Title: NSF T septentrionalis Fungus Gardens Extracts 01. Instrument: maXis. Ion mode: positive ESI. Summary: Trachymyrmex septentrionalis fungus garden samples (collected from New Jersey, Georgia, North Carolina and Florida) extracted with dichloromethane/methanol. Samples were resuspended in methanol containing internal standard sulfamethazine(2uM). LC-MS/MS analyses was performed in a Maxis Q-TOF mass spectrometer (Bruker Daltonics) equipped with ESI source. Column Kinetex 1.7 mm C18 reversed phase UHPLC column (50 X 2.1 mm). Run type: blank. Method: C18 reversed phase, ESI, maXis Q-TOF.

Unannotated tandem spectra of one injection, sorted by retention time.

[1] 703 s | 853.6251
(225.0393,205)
(287.0161,117)
(299.0652,198)
(356.0765,180)
(360.0243,136)
(404.3162,105)
(480.3846,148)
(545.3849,108)
(608.4211,115)
(706.5241,100)
(780.5219,100)
(809.0198,124)
(850.0532,100)
(853.6215,1000)

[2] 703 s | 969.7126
(261.1964,80)
(534.4127,99)
(605.3832,112)
(624.5133,80)
(798.5046,126)
(883.6638,108)
(901.7233,1000)
(902.5939,125)
(902.7310,320)
(903.7430,281)
(904.7066,146)
(909.7845,134)
(965.7284,100)
(965.8412,78)

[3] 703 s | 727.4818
(227.1247,121)
(234.1158,80)
(235.1461,110)
(309.1779,80)
(361.0146,62)
(583.4227,92)
(587.3513,88)
(625.5560,126)
(685.4357,102)
(692.6727,54)
(722.2134,53)
(724.5488,97)
(725.4615,81)
(727.4842,1000)

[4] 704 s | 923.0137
(227.0579,159)
(240.1043,230)
(299.0651,463)
(355.0677,275)
(359.0239,283)
(361.0317,202)
(373.0845,181)
(415.0311,214)
(429.0798,246)
(430.0891,192)
(445.1254,273)
(639.4773,159)
(918.7173,198)
(923.0129,1000)

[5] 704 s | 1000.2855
(223.0648,177)
(299.0693,186)
(341.0157,160)
(342.0167,162)
(355.0663,1000)
(356.0706,226)
(357.0670,228)
(359.0278,523)
(360.0394,205)
(371.1027,373)
(374.0760,154)
(429.0919,385)
(430.0886,156)
(431.0888,326)

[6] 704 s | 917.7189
(231.7321,142)
(306.2762,114)
(319.2182,122)
(338.2786,130)
(339.1795,97)
(340.2925,111)
(429.0819,161)
(601.5069,103)
(615.5096,114)
(861.6676,98)
(914.7501,145)
(915.6378,131)
(916.2076,104)
(917.7208,1000)

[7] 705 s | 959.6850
(230.9867,37)
(600.5048,36)
(621.4806,56)
(622.4937,42)
(868.5632,36)
(872.3101,30)
(890.7026,32)
(901.7261,1000)
(902.7250,562)
(903.7354,390)
(904.7500,225)
(957.9880,37)

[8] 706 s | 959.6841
(341.1895,34)
(621.4902,56)
(622.4924,39)
(901.7244,1000)
(902.7263,645)
(903.7351,336)
(904.7425,186)
(905.7545,135)

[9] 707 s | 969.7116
(277.1477,93)
(348.2142,113)
(535.3411,106)
(611.9882,92)
(621.4742,99)
(622.4980,188)
(671.9801,87)
(771.0919,103)
(901.7349,1000)
(902.7208,879)
(903.7377,704)
(904.7422,151)
(967.2320,121)
(967.6234,90)

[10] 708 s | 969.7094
(239.0920,77)
(355.2039,71)
(460.9495,90)
(595.9545,128)
(597.9350,74)
(623.4901,90)
(670.9545,86)
(901.5387,100)
(901.7301,1000)
(902.7227,843)
(903.7310,219)
(904.7275,95)
(909.7038,101)
(933.7015,72)

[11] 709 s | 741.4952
(474.3803,173)
(576.4965,108)
(603.4062,57)
(661.0270,113)
(671.5477,47)
(681.2711,118)
(707.6042,55)
(720.5248,62)
(721.5491,137)
(738.4778,73)
(738.5207,107)
(739.4836,77)
(741.4932,1000)

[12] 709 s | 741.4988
(242.1411,50)
(432.0201,58)
(440.4261,42)
(454.2085,42)
(525.3299,69)
(541.3583,34)
(594.3997,42)
(605.3806,37)
(704.6622,63)
(720.5219,201)
(739.4321,40)
(739.4885,67)
(739.6871,67)
(741.4946,1000)

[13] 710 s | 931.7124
(224.0666,110)
(259.2001,116)
(271.1107,150)
(303.0160,135)
(313.1030,305)
(337.1595,129)
(340.2822,184)
(359.0251,131)
(615.4871,131)
(656.5096,150)
(723.6711,150)
(927.6919,159)
(929.7328,128)
(931.7199,1000)

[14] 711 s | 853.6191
(169.9857,199)
(251.1745,179)
(300.0574,203)
(317.2066,153)
(355.0660,197)
(356.0706,265)
(359.0266,221)
(361.0203,185)
(362.0173,165)
(419.4265,137)
(428.3033,165)
(430.0760,175)
(594.3858,165)
(853.6218,1000)

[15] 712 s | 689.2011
(225.0424,375)
(239.0923,422)
(241.0922,420)
(301.0584,339)
(341.0232,423)
(343.0147,428)
(355.0710,408)
(357.0621,309)
(359.0264,1000)
(360.0263,490)
(361.0288,853)
(362.0242,206)
(430.0861,182)
(686.4356,186)

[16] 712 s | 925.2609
(266.9965,59)
(268.9751,53)
(295.0807,59)
(299.0718,88)
(355.0652,393)
(356.0670,115)
(359.0243,75)
(361.0377,65)
(600.4965,73)
(920.2108,56)
(921.7538,51)
(922.0153,1000)
(922.1058,103)
(923.0138,363)

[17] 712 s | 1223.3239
(267.0006,178)
(281.0480,166)
(299.0628,168)
(355.0663,637)
(356.0657,351)
(359.0333,124)
(371.0995,1000)
(372.0999,194)
(373.0903,160)
(429.0872,190)
(430.0871,249)
(431.0755,130)
(446.1245,241)
(448.1278,129)

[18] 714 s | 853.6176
(283.0515,97)
(355.0612,137)
(356.0706,121)
(357.0883,80)
(359.0387,90)
(371.1010,88)
(580.3680,117)
(599.4352,105)
(795.5616,79)
(807.9980,121)
(837.4911,84)
(842.7713,121)
(851.5475,164)
(853.6205,1000)

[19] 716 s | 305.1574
(219.0959,58)
(233.8983,70)
(249.1530,88)
(280.9010,67)
(300.2534,41)
(303.1369,140)
(305.1587,1000)

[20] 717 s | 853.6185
(221.0696,147)
(256.0917,120)
(261.1945,214)
(292.1271,152)
(299.0730,139)
(540.4826,117)
(707.5048,131)
(724.4752,125)
(786.5587,138)
(793.4964,117)
(808.0463,157)
(851.5313,263)
(851.6532,136)
(853.6130,1000)

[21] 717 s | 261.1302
(200.0946,117)
(206.1181,72)
(207.0784,128)
(217.1508,68)
(259.1274,80)
(261.1316,1000)

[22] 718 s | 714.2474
(207.0301,34)
(237.0787,1000)
(238.0826,188)
(239.0712,95)
(240.0862,45)
(241.0757,32)
(295.1047,37)
(300.0733,38)
(311.1078,55)
(323.2901,56)
(389.2739,35)
(449.3036,34)
(563.3610,59)
(711.5547,64)

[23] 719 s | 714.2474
(223.0644,31)
(237.0787,1000)
(238.0804,230)
(239.0758,118)
(299.0578,33)
(311.0952,36)

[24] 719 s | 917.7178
(224.1056,62)
(226.0394,47)
(251.1457,51)
(261.2107,53)
(320.0856,56)
(416.2443,48)
(598.4699,44)
(602.5359,56)
(616.5009,50)
(622.4745,55)
(632.3541,50)
(637.4792,79)
(915.7029,92)
(917.7153,1000)

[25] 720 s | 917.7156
(217.1026,50)
(245.2249,50)
(344.0425,51)
(379.1890,70)
(457.2325,51)
(527.2162,50)
(599.4974,75)
(621.4799,58)
(621.5818,60)
(622.5142,57)
(637.5250,65)
(638.4783,65)
(915.7103,103)
(917.7181,1000)

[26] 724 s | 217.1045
(186.0871,89)
(217.1031,1000)

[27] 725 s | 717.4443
(237.0789,39)
(265.2545,59)
(325.2704,31)
(437.1990,78)
(461.2074,131)
(575.4996,119)
(577.5190,76)
(600.4999,47)
(604.5420,39)
(621.4778,51)
(713.6609,33)
(715.4384,40)
(715.5179,184)
(717.4462,1000)

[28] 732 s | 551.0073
(230.8837,333)
(265.0124,432)
(277.8652,357)
(355.0598,338)
(369.9659,465)
(396.4584,610)
(397.9720,427)
(415.9695,474)
(423.4674,357)
(435.8847,380)
(441.4691,517)
(480.4666,375)
(510.0047,587)
(545.9620,1000)

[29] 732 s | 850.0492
(299.8574,89)
(314.2736,87)
(447.1893,93)
(567.3383,97)
(575.5334,101)
(635.0129,136)
(653.0161,106)
(675.9781,136)
(692.6194,94)
(693.5195,110)
(803.6404,111)
(807.9953,1000)
(809.0204,122)
(809.1397,94)

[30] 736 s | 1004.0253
(200.0348,242)
(214.9171,240)
(215.1454,215)
(217.9010,215)
(655.3685,187)
(656.7393,199)
(695.3105,196)
(728.7674,242)
(740.1230,281)
(856.4563,226)
(872.5148,205)
(896.4568,194)
(944.0088,1000)
(944.9814,313)

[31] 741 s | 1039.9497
(221.9985,165)
(295.8658,155)
(307.9349,175)
(890.6848,216)
(897.9888,236)
(922.0057,274)
(929.9194,158)
(977.9438,365)
(995.9581,444)
(996.9634,196)
(1013.9584,183)
(1021.9301,896)
(1037.9481,187)
(1039.9438,1000)

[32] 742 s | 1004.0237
(209.9760,101)
(210.9477,97)
(296.9947,84)
(325.2534,124)
(362.8290,91)
(473.0191,81)
(802.1591,90)
(804.5039,91)
(833.0074,106)
(850.4904,94)
(895.1989,90)
(921.9944,230)
(943.9926,1000)
(944.9933,310)

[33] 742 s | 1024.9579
(260.8877,126)
(823.5670,147)
(983.9144,273)
(983.9501,194)
(984.9173,136)
(985.9174,146)
(1001.9493,1000)
(1002.9243,361)
(1003.9517,487)
(1004.9522,131)
(1005.9496,131)
(1005.9895,176)
(1011.9432,434)
(1014.9390,135)

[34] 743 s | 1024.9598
(230.8887,202)
(408.8627,141)
(524.8624,117)
(756.5494,144)
(831.9578,163)
(922.0060,163)
(983.8883,144)
(983.9312,336)
(985.9447,243)
(1001.9373,1000)
(1002.9356,245)
(1003.9294,479)
(1011.9507,271)
(1013.9698,188)

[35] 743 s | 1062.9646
(323.9171,194)
(498.7765,171)
(750.4752,161)
(867.5151,166)
(975.9542,156)
(977.9644,542)
(995.9772,250)
(996.9757,158)
(1019.9886,164)
(1021.9396,351)
(1022.9351,218)
(1039.9512,1000)
(1040.9462,471)
(1041.9520,166)

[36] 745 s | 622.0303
(262.9529,178)
(287.9437,168)
(399.7668,141)
(400.2293,146)
(464.8535,156)
(468.7466,126)
(476.0065,134)
(504.2280,188)
(504.7586,133)
(528.8444,153)
(531.3812,153)
(534.7228,170)
(578.2355,173)
(622.0337,1000)

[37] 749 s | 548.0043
(319.7762,534)
(334.9787,678)
(376.7634,788)
(412.4067,794)
(421.4877,685)
(426.2510,534)
(426.3343,609)
(428.7266,1000)
(442.4857,562)
(452.2241,863)
(454.9890,534)
(488.2553,671)
(490.7418,555)
(545.9511,788)

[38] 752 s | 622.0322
(210.9175,157)
(311.9456,135)
(363.9669,146)
(374.9948,167)
(430.0220,144)
(467.9073,194)
(477.9783,228)
(480.2962,128)
(483.3802,196)
(538.2731,150)
(540.0110,170)
(541.7177,130)
(544.0739,130)
(622.0366,1000)

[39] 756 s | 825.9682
(453.8934,99)
(467.1331,107)
(468.8534,79)
(481.8841,145)
(517.8629,74)
(581.8965,84)
(589.0909,162)
(599.9592,114)
(628.6047,182)
(653.6039,79)
(695.0310,117)
(706.7521,74)
(724.6806,79)
(825.9678,1000)

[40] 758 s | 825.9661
(398.7999,127)
(524.1725,133)
(542.7754,144)
(555.7368,132)
(568.8990,177)
(604.6265,106)
(620.7657,106)
(646.4872,113)
(663.6951,108)
(672.6578,112)
(685.7635,113)
(693.9529,123)
(822.0146,137)
(825.9725,1000)

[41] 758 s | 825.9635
(223.0909,184)
(466.1167,133)
(507.2733,188)
(526.0439,138)
(550.9285,229)
(582.7202,212)
(617.9606,155)
(663.6013,119)
(680.8135,136)
(681.8386,117)
(684.7411,117)
(698.7780,136)
(822.0240,358)
(825.9676,1000)

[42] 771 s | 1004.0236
(480.4835,101)
(524.8052,70)
(595.3152,74)
(609.8601,55)
(634.8881,91)
(650.6409,66)
(681.0604,81)
(799.0003,56)
(821.8141,59)
(890.4811,43)
(922.0060,84)
(943.9883,1000)
(944.9863,203)
(945.0851,60)

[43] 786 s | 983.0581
(202.0426,163)
(446.8005,157)
(604.7431,124)
(635.9288,159)
(688.6949,155)
(720.8477,203)
(731.5921,178)
(762.2593,149)
(822.5664,122)
(834.7952,145)
(882.0033,126)
(922.0109,1000)
(923.0152,157)
(944.0011,136)

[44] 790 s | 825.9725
(237.0523,98)
(586.2699,76)
(605.8500,86)
(608.7524,77)
(643.7662,92)
(651.6452,77)
(676.7115,71)
(683.1842,72)
(713.7474,80)
(715.7474,97)
(798.2800,66)
(822.0175,97)
(823.0660,116)
(825.9634,1000)

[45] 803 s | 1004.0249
(489.0514,70)
(547.5092,127)
(598.8801,83)
(694.8005,68)
(695.7921,89)
(713.2188,104)
(770.7913,64)
(812.6981,103)
(826.0289,87)
(863.9666,75)
(922.0945,66)
(940.9958,98)
(943.9946,1000)
(944.9991,220)

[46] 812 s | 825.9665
(402.8985,107)
(410.9832,81)
(433.0553,122)
(484.0366,109)
(498.7326,61)
(501.0066,61)
(589.9083,92)
(601.0027,123)
(601.2925,87)
(610.0444,115)
(654.8064,86)
(686.1384,86)
(824.0228,94)
(825.9659,1000)

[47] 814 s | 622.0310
(229.0333,138)
(290.9188,142)
(355.1908,132)
(359.2401,130)
(398.9737,158)
(407.8507,221)
(408.8671,140)
(410.9493,177)
(456.9989,191)
(503.0779,223)
(504.7797,118)
(540.0036,268)
(558.0013,191)
(622.0226,1000)

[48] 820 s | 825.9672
(400.8985,98)
(502.7786,197)
(532.9373,81)
(545.0347,113)
(575.5057,138)
(592.9810,104)
(610.7544,89)
(694.0040,73)
(708.7352,73)
(790.9874,161)
(822.0060,66)
(823.0241,183)
(823.8679,96)
(825.9684,1000)

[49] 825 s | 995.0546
(235.0919,137)
(421.4008,105)
(443.4507,157)
(466.9444,90)
(501.8900,191)
(502.2931,98)
(543.0211,90)
(625.8790,82)
(677.6111,107)
(686.9789,117)
(724.9701,79)
(922.0057,1000)
(922.8355,75)
(923.0042,170)
